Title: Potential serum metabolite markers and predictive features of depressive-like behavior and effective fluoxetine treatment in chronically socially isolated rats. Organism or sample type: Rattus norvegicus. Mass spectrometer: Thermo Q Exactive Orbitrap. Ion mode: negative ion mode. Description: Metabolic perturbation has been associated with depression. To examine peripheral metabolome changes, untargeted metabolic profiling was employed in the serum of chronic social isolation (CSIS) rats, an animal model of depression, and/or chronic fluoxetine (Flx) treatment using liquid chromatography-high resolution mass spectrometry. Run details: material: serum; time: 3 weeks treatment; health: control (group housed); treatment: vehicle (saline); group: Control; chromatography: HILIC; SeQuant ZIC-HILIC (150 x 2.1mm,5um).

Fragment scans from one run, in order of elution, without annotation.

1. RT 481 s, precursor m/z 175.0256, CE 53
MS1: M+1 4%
87.009 100
133.998 25
158.810 24
158.892 29

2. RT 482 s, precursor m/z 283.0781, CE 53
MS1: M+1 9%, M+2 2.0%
61.988 100
108.022 59
151.027 99

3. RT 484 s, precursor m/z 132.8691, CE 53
71.014 20
72.993 10
115.005 22
132.869 100

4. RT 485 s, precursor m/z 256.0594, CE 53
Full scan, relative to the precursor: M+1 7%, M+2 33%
62.925 99
65.022 77
91.975 97
119.935 92
164.073 100

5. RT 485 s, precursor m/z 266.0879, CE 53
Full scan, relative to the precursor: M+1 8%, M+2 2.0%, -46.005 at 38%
51.019 38
56.940 39
72.919 51
91.972 77
91.977 100
99.036 47
153.968 47
258.106 63

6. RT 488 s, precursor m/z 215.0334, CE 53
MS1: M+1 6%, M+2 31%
57.161 44
89.656 37
91.976 100
134.883 40
155.014 49
159.389 44

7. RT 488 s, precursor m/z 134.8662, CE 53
72.993 11
75.009 31
89.025 11
91.973 12
134.867 100

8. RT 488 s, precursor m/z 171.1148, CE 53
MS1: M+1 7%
91.975 60
144.172 37
153.104 100
171.116 79

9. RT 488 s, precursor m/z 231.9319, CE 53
54.148 28
57.410 26
62.827 26
64.860 24
74.749 25
79.958 35
87.370 31
99.927 100
187.944 58

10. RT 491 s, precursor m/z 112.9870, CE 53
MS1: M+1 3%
56.976 12
56.991 10
68.996 100
85.030 22

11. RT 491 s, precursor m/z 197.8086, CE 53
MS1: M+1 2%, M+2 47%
56.838 22
61.330 21
62.696 24
81.408 30
82.707 22
109.574 27
162.840 100

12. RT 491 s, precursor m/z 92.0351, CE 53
66.950 11
79.900 9
81.177 10
81.419 9
92.035 100

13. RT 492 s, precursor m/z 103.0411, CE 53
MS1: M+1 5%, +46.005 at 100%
57.034 57
59.014 100
73.030 56
103.041 77

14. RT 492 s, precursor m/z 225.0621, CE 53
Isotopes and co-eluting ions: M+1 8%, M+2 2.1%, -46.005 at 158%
57.442 74
64.782 90
68.092 75
70.204 79
83.269 83
85.415 92
86.311 77
91.975 91
116.120 86
128.395 87
129.499 84
133.395 80
135.433 92
175.625 85
180.499 89
192.711 100
219.553 86

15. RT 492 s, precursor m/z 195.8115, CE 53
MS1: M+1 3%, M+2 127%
60.132 80
74.083 88
94.053 95
118.250 91
120.666 80
160.552 100
181.740 95

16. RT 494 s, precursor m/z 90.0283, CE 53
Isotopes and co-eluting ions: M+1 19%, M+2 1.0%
52.891 3
53.266 4
53.465 3
56.954 3
65.441 4
67.884 4
72.611 4
80.667 5
90.029 100

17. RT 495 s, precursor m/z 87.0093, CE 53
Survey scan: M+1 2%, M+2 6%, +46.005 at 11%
51.907 31
76.723 39
87.009 100

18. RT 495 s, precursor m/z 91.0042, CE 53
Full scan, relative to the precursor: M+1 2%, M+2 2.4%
78.883 100
80.925 96
83.114 91

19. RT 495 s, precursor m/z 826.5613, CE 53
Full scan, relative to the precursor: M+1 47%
59.014 7
78.959 100
91.956 6
91.973 11
109.967 3
168.044 4
229.202 3
255.233 25
256.237 14
293.274 4
302.135 4
390.373 5
767.546 44

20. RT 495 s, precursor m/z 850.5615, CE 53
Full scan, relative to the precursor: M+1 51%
78.959 72
91.972 11
206.925 4
255.233 17
258.904 4
279.232 14
300.283 4
450.084 5
623.890 4
790.540 66
850.561 100

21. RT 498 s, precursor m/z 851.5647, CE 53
64.034 12
78.959 68
91.973 26
761.403 13
782.433 12
791.541 42
851.565 100

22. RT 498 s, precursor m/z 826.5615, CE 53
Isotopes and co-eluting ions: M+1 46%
59.014 4
78.959 100
92.068 7
178.853 3
255.233 10
256.236 10
279.233 21
281.249 19
332.113 4
439.423 4
768.554 58

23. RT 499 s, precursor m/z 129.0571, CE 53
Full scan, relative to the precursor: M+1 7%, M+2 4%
56.144 72
114.160 100

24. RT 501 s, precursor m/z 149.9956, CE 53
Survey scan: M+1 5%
54.055 39
58.075 36
83.998 31
88.097 34
91.972 84
91.978 100
106.007 51
119.147 34

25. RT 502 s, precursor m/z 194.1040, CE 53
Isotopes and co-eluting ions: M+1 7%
63.913 26
91.976 100
95.978 27
96.939 29

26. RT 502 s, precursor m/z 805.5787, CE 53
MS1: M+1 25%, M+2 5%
64.089 7
78.959 81
91.974 24
166.063 7
176.160 7
255.233 22
256.236 11
257.236 8
281.249 47
282.251 24
291.044 9
315.957 9
745.556 36
805.580 100

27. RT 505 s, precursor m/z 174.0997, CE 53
75.013 36
91.974 5
110.113 4
120.076 4
156.077 100
174.100 80

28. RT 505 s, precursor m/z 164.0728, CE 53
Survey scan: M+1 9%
62.813 5
65.472 5
72.009 33
83.193 7
91.974 10
107.214 6
121.579 7
148.050 100

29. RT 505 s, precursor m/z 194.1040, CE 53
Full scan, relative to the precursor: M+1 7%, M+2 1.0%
51.753 82
178.849 100

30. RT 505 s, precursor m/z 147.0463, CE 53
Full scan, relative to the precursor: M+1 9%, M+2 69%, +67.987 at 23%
51.315 23
52.900 26
63.558 24
91.973 100
120.797 34
127.525 32
130.650 36

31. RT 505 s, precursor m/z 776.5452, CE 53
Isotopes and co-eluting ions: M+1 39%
58.955 14
78.960 85
91.971 19
91.977 34
121.970 14
253.217 48
255.233 33
400.229 19
716.520 50
736.692 19
776.548 100

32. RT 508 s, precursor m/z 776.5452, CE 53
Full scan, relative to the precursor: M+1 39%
78.959 62
91.974 14
156.976 4
255.234 100
346.916 4
383.194 4
657.815 5
718.539 27

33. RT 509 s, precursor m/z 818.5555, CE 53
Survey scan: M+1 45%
61.988 15
78.959 100
91.067 10
127.023 7
133.092 7
195.140 17
206.208 9
240.890 9
255.234 34
256.238 21
277.218 12
278.221 11
295.228 14
296.230 10
637.084 9
759.540 58

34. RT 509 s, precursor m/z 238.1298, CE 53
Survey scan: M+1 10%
52.973 14
89.025 100
91.976 53
137.087 16
208.059 16

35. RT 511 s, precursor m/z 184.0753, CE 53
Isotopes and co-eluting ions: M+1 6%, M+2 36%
51.022 53
53.023 54
57.369 49
62.780 51
91.975 100
115.782 59
180.658 66

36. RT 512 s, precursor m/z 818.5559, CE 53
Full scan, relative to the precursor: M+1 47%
61.988 17
78.892 20
78.959 100
91.972 21
91.977 29
92.981 20
240.081 27
256.236 37
396.244 22
760.543 44

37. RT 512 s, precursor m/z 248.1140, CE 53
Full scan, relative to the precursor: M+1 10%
70.221 96
73.857 92
133.891 100
185.260 99
196.120 96

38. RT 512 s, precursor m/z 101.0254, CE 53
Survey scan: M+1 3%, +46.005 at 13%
55.018 38
59.014 40
71.106 31
91.972 100
91.978 52

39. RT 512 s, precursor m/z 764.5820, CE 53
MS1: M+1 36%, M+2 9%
78.959 87
188.002 16
241.218 24
255.235 100
297.843 18
519.150 15
704.553 19
764.572 65

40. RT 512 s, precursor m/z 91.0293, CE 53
50.241 19
54.305 18
57.131 16
60.344 17
65.474 19
73.220 23
91.030 100

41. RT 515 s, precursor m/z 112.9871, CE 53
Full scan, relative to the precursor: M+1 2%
55.019 9
57.034 24
68.996 100
85.030 71

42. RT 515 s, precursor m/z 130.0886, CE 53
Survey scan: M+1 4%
54.628 2
55.813 2
78.841 2
92.007 2
96.447 2
108.906 2
112.690 2
121.602 2
130.089 100

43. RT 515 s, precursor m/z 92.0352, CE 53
51.698 7
61.612 8
87.803 8
90.058 8
92.035 100

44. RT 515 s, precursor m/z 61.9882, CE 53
61.988 100

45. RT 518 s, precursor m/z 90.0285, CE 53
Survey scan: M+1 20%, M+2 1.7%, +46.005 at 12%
50.839 3
55.828 4
56.510 4
57.843 4
61.494 4
67.522 4
71.751 3
78.103 3
79.740 4
90.028 100

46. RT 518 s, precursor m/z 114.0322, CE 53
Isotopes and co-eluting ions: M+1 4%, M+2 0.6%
59.025 10
71.025 28
74.082 1
97.006 1
106.952 1
114.032 100

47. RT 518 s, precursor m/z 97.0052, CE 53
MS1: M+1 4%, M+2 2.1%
54.060 1
74.944 1
83.023 1
97.005 100

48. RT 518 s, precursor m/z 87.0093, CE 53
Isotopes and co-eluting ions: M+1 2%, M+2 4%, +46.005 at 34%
55.127 20
62.214 17
65.061 19
87.009 100

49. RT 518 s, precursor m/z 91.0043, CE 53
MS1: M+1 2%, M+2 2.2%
91.029 100

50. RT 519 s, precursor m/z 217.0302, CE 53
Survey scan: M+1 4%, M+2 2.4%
52.939 80
83.492 96
98.753 84
141.803 92
143.472 94
162.964 100

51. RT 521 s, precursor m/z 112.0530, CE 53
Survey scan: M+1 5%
56.680 2
57.493 2
58.835 3
91.972 3
112.053 100

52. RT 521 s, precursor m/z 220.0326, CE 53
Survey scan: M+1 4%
51.984 26
54.078 24
61.988 100
127.150 33

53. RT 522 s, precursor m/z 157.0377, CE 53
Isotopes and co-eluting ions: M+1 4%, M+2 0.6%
56.984 43
72.059 49
97.005 81
99.009 100
116.036 71
154.069 55

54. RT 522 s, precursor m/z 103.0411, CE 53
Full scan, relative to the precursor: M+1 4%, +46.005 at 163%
57.034 53
59.014 100
73.030 47
103.041 59

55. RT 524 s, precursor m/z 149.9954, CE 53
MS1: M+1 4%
60.999 33
80.037 42
106.006 61
149.996 100

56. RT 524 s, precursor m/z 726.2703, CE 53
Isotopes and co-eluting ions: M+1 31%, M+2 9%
91.975 38
93.046 44
224.925 15
272.089 100
306.977 15
372.109 21
440.396 18
499.180 35

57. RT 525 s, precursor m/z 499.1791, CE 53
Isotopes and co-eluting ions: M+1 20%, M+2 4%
65.040 40
69.002 45
86.983 43
100.135 45
164.094 45
215.969 43
272.089 100
403.902 48

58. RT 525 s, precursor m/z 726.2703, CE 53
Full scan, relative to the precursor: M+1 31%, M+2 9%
93.047 100
124.976 66
128.946 90
651.819 95

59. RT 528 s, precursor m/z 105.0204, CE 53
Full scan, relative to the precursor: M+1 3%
59.014 19
72.993 45
75.009 34
105.020 100

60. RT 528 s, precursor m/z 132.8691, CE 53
70.882 14
71.014 57
102.128 16
115.005 60
129.112 13
132.869 100
